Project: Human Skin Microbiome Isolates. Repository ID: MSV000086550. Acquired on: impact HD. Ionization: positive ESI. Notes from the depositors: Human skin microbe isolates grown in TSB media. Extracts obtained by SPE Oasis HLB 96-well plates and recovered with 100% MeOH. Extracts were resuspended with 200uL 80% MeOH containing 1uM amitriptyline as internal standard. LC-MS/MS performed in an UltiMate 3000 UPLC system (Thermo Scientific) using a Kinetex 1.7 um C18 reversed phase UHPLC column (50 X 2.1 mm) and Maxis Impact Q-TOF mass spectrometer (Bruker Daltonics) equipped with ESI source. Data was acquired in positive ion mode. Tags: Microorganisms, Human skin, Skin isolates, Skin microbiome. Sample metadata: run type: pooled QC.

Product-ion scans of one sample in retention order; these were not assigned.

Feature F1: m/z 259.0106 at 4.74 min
vs [50-100%]: 130.975	148.988 | m [5-20%]: 98.944	112.964	116.957	166.956	167.001	184.969	186.968 | w [0-5%]: 100.961	118.973	150.944	185.012

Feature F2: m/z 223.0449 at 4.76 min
vs [50-100%]: 190.982	207.013	208.993 | m [5-20%]: 73.012	151.000	169.012	191.980	192.977	196.955	208.013	209.994	210.990 | w [0-5%]: 130.975	148.987

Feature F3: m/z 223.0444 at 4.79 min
vs [50-100%]: 190.981	208.994 | s [20-50%]: 207.013 | m [5-20%]: 112.963	130.974	151.003	169.011	191.979	196.958	209.993	210.992	214.968 | w [0-5%]: 148.988	154.997

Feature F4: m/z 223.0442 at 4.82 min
vs [50-100%]: 190.982	207.013	208.993 | s [20-50%]: 169.013 | m [5-20%]: 73.013	130.976	151.001	192.977	196.956	208.015	209.992	210.992 | w [0-5%]: 132.989	167.035

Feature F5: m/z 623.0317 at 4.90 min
vs [50-100%]: 540.004	623.032 | s [20-50%]: 393.963	455.983	475.990	477.985	558.015 | m [5-20%]: 289.931	331.944	351.952	413.971	415.967	457.978	541.005

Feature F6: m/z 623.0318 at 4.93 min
vs [50-100%]: 540.004	623.031 | s [20-50%]: 393.963	475.989	477.985	558.015 | m [5-20%]: 289.930	331.944	351.952	413.970	415.966	455.983	457.977	541.008

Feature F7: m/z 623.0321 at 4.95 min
vs [50-100%]: 540.004	623.032 | s [20-50%]: 393.964	455.983	475.990	477.986	558.015 | m [5-20%]: 289.930	331.944	351.951	413.970	415.966	457.978	541.007

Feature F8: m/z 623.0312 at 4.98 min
vs [50-100%]: 540.004	623.032 | s [20-50%]: 393.963	475.989	477.985	558.016 | m [5-20%]: 289.930	331.943	351.950	413.970	415.966	455.983	457.978	541.007

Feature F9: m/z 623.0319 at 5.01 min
vs [50-100%]: 540.004	623.032 | s [20-50%]: 393.963	455.982	475.990	477.986	558.015 | m [5-20%]: 289.930	331.944	351.951	413.970	415.966	457.978	541.007

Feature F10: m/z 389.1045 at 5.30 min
vs [50-100%]: 225.026 | s [20-50%]: 207.014	223.046	299.049 | m [5-20%]: 149.020	167.032	224.047	226.026	227.021	281.037	283.019	300.049	301.047 | w [0-5%]: 284.997

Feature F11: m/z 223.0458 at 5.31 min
vs [50-100%]: 190.980	207.014	208.993 | m [5-20%]: 150.999	169.010	189.001	191.982	192.977	196.957	208.012	209.997	210.993 | w [0-5%]: 162.946	214.968

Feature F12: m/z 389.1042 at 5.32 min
vs [50-100%]: 225.026 | s [20-50%]: 223.047	299.049 | m [5-20%]: 149.021	167.033	207.014	224.048	226.027	227.022	281.037	283.018	300.050 | w [0-5%]: 208.015	301.047

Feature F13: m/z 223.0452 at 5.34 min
vs [50-100%]: 190.981	207.014	208.993 | m [5-20%]: 91.024	130.975	151.002	169.012	180.961	189.006	191.984	194.973	196.955	208.013	209.995

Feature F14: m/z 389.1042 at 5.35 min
vs [50-100%]: 225.026 | s [20-50%]: 223.046	299.049 | m [5-20%]: 149.021	167.033	207.013	224.047	226.026	227.022	281.037	283.020	300.048 | w [0-5%]: 208.016	282.038

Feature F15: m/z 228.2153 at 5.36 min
vs [50-100%]: 228.215 | m [5-20%]: 74.025	88.042	102.062	116.080	125.045	148.065 | w [0-5%]: 144.112	172.149	181.077	182.086	226.024

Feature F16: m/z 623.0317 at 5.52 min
vs [50-100%]: 540.004	623.032 | s [20-50%]: 393.963	455.983	475.990	477.985	558.015 | m [5-20%]: 289.931	331.944	351.952	413.971	415.966	457.977	541.007

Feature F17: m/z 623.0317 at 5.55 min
vs [50-100%]: 540.004	623.032 | s [20-50%]: 393.963	455.982	475.990	477.984	558.016 | m [5-20%]: 289.930	331.944	351.950	413.971	415.967	457.979	541.008

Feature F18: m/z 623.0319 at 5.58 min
vs [50-100%]: 540.004	623.032 | s [20-50%]: 393.963	455.982	475.990	477.986	558.016 | m [5-20%]: 289.930	331.943	351.950	413.971	415.966	457.978	541.006

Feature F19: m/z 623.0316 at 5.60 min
vs [50-100%]: 540.003	623.032 | s [20-50%]: 393.964	455.982	475.989	477.985	558.015 | m [5-20%]: 289.931	331.943	351.951	413.970	415.966	457.979	541.006

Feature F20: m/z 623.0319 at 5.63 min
vs [50-100%]: 540.004	623.032 | s [20-50%]: 393.963	455.983	475.990	477.985	558.015 | m [5-20%]: 289.931	331.943	351.951	413.970	415.965	457.980	541.004

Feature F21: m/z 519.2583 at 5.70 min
vs [50-100%]: 519.256 | s [20-50%]: 307.099	363.161 | m [5-20%]: 251.032	308.107	364.168	419.229

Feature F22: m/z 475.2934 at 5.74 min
vs [50-100%]: 251.031	307.099	363.162 | m [5-20%]: 225.027	252.036	299.048	308.104	364.165 | w [0-5%]: 147.094	207.012	223.047	325.108	381.171	419.223

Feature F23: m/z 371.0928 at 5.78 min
vs [50-100%]: 284.997 | s [20-50%]: 73.013	266.983	268.964	285.996	299.048 | m [5-20%]: 91.026	149.021	281.038	283.018	286.992	300.051	303.009	355.060

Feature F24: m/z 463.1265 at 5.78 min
vs [50-100%]: 223.046	225.026	299.050 | s [20-50%]: 226.026	281.038	300.050 | m [5-20%]: 207.014	224.047	227.022	282.038	283.020	284.997	301.048	355.060

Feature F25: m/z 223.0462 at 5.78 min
vs [50-100%]: 190.981	207.014	208.993 | m [5-20%]: 73.012	132.986	151.000	169.011	191.980	209.995	210.989 | w [0-5%]: 118.973	192.980	208.012	214.964

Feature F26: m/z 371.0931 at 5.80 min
vs [50-100%]: 284.995 | s [20-50%]: 73.012	266.984	268.966	299.049 | m [5-20%]: 91.026	267.985	269.963	281.037	283.015	285.998	286.995	303.011	368.412

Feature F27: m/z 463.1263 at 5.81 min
vs [50-100%]: 223.046	225.026	299.050 | s [20-50%]: 226.027	281.038	300.050 | m [5-20%]: 207.013	224.047	227.020	282.039	283.020	284.997	301.048	355.060

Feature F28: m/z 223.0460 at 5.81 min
vs [50-100%]: 190.980	207.013	208.993 | m [5-20%]: 151.000	191.980	192.978	196.958	208.014	209.997	210.989 | w [0-5%]: 180.960	189.005	214.967

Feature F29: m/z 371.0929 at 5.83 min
vs [50-100%]: 284.996 | s [20-50%]: 73.012	266.985	268.964	299.049 | m [5-20%]: 91.026	149.021	269.965	283.018	285.996	286.996	300.048	301.044	303.008

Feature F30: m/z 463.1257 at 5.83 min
vs [50-100%]: 223.046	225.026	299.049 | s [20-50%]: 226.026	281.037	300.050 | m [5-20%]: 207.014	224.046	227.021	266.985	282.038	283.019	284.996	301.047

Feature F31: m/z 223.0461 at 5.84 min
vs [50-100%]: 190.982	207.013	208.993 | m [5-20%]: 73.011	151.001	169.016	180.961	191.979	192.976	196.954	208.009	209.992	210.991	214.967

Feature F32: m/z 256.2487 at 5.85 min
vs [50-100%]: 256.248 | m [5-20%]: 88.043	102.061 | w [0-5%]: 74.026	83.051	130.098	130.975	144.115	149.110	158.131	214.198

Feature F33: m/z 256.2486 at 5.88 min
vs [50-100%]: 256.248 | s [20-50%]: 88.043 | m [5-20%]: 102.061	116.078	172.149 | w [0-5%]: 74.026	85.032	95.055	103.064	130.092	131.101	186.165

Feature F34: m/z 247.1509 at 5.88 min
vs [50-100%]: 124.060 | s [20-50%]: 120.054	148.062 | m [5-20%]: 98.030	125.061	154.051	165.092	172.092 | w [0-5%]: 70.032	107.030	131.024

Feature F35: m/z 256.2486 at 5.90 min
vs [50-100%]: 256.248 | m [5-20%]: 102.061	116.078	148.989 | w [0-5%]: 88.043

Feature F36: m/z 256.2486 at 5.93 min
vs [50-100%]: 256.248 | m [5-20%]: 88.044	102.061	116.080 | w [0-5%]: 74.025	89.049	95.053	130.095	158.132	186.167

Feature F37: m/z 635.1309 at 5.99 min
vs [50-100%]: 635.130 | m [5-20%]: 353.256 | w [0-5%]: 304.251	355.061	356.059	357.057	618.117	633.159	633.454

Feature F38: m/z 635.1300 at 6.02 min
vs [50-100%]: 635.131 | m [5-20%]: 357.055 | w [0-5%]: 223.043	225.047	301.042	353.255	633.163	633.461

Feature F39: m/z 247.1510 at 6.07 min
vs [50-100%]: 124.060 | s [20-50%]: 148.062 | m [5-20%]: 70.030	98.031	103.023	120.053	125.060	154.050	165.090 | w [0-5%]: 93.038	107.031	108.034

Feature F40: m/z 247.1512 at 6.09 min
vs [50-100%]: 124.059 | s [20-50%]: 120.053	148.061 | m [5-20%]: 70.030	98.028	107.031	154.049	165.092	189.092 | w [0-5%]: 125.062	153.041

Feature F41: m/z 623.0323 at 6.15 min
vs [50-100%]: 540.004	623.031 | s [20-50%]: 393.964	455.982	475.989	477.985	558.015 | m [5-20%]: 289.931	331.942	351.950	413.971	415.967	457.979	541.007

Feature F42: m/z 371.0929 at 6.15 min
vs [50-100%]: 266.984	284.997 | s [20-50%]: 73.012	268.964	299.049 | m [5-20%]: 149.021	167.033	267.986	281.036	283.020	285.999	286.994	300.053	355.058

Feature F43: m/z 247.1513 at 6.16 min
vs [50-100%]: 124.059 | m [5-20%]: 107.031	120.054	125.061	148.063	154.050	165.092 | w [0-5%]: 70.029	83.026	98.030

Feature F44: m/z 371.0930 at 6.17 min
vs [50-100%]: 284.997 | s [20-50%]: 73.012	266.985	268.965	285.998	299.049 | m [5-20%]: 91.026	149.021	167.033	267.985	281.038	283.017	286.994	300.051

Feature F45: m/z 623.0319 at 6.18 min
vs [50-100%]: 540.004	623.031 | s [20-50%]: 393.963	455.983	475.989	477.985	558.015 | m [5-20%]: 289.931	331.943	351.950	413.971	415.967	457.979	541.008

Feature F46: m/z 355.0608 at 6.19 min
vs [50-100%]: 284.997 | s [20-50%]: 73.012	266.985	268.967 | m [5-20%]: 267.988	269.967	286.000	286.994	303.008	355.061 | w [0-5%]: 91.025	92.026	250.952	270.957

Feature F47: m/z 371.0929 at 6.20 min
vs [50-100%]: 284.997 | s [20-50%]: 73.012	266.985	268.965	299.049 | m [5-20%]: 91.026	149.021	167.033	281.037	283.018	285.998	286.994	300.051	303.008

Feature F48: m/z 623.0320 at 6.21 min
vs [50-100%]: 540.003	623.031 | s [20-50%]: 393.964	475.990	477.985	558.015 | m [5-20%]: 289.931	331.943	351.951	413.970	415.966	455.983	457.979	541.008

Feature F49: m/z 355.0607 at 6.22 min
vs [50-100%]: 266.985	284.996 | s [20-50%]: 268.964	285.998 | m [5-20%]: 73.012	74.013	91.025	267.983	269.965	270.961	286.995	303.012	353.149	355.058

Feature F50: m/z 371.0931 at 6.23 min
vs [50-100%]: 284.996 | s [20-50%]: 73.012	266.985	268.965	299.049 | m [5-20%]: 91.025	167.033	267.985	281.037	283.018	285.997	286.994	300.049	303.009

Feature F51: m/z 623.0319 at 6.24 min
vs [50-100%]: 540.004	623.032 | s [20-50%]: 393.963	455.982	475.990	477.985	558.014 | m [5-20%]: 289.930	331.945	351.951	413.970	415.966	457.980	541.006

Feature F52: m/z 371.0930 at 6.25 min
vs [50-100%]: 284.997 | s [20-50%]: 73.012	266.985	268.965	299.049 | m [5-20%]: 91.025	167.033	267.985	281.038	283.018	285.997	286.994	301.048	303.009

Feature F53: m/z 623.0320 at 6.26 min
vs [50-100%]: 540.004	623.032 | s [20-50%]: 393.964	455.982	475.989	477.985	558.015 | m [5-20%]: 289.931	331.944	351.951	413.970	415.968	457.977	541.006

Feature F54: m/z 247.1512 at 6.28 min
vs [50-100%]: 124.060 | s [20-50%]: 148.063 | m [5-20%]: 98.029	107.031	120.053	154.049	165.091 | w [0-5%]: 70.028

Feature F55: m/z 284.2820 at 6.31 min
vs [50-100%]: 284.281 | m [5-20%]: 88.044	102.061 | w [0-5%]: 83.051	95.056	97.071	100.046	107.057	116.078	130.097	144.111	172.147	186.166	200.179

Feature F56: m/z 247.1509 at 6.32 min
vs [50-100%]: 124.060 | s [20-50%]: 148.062 | m [5-20%]: 83.027	98.029	120.053	154.049	165.092 | w [0-5%]: 107.030	172.087

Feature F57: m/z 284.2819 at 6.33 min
vs [50-100%]: 284.281 | m [5-20%]: 88.043	102.061 | w [0-5%]: 69.036	74.024	83.053	93.038	107.056	114.062	158.134	200.180	214.197

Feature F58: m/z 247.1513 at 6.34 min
vs [50-100%]: 124.059 | s [20-50%]: 120.053	148.064 | m [5-20%]: 107.029	165.091	189.094 | w [0-5%]: 83.029	98.028	121.056	154.050

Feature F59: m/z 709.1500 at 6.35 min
vs [50-100%]: 709.149 | m [5-20%]: 357.057	523.472	537.481 | w [0-5%]: 223.044	299.051	299.246	355.059	356.062	381.293	431.083	535.470	538.490	707.175

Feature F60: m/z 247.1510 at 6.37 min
vs [50-100%]: 124.059 | s [20-50%]: 148.064 | m [5-20%]: 107.033	120.053	154.049 | w [0-5%]: 65.997	83.027	125.062	165.089	189.096
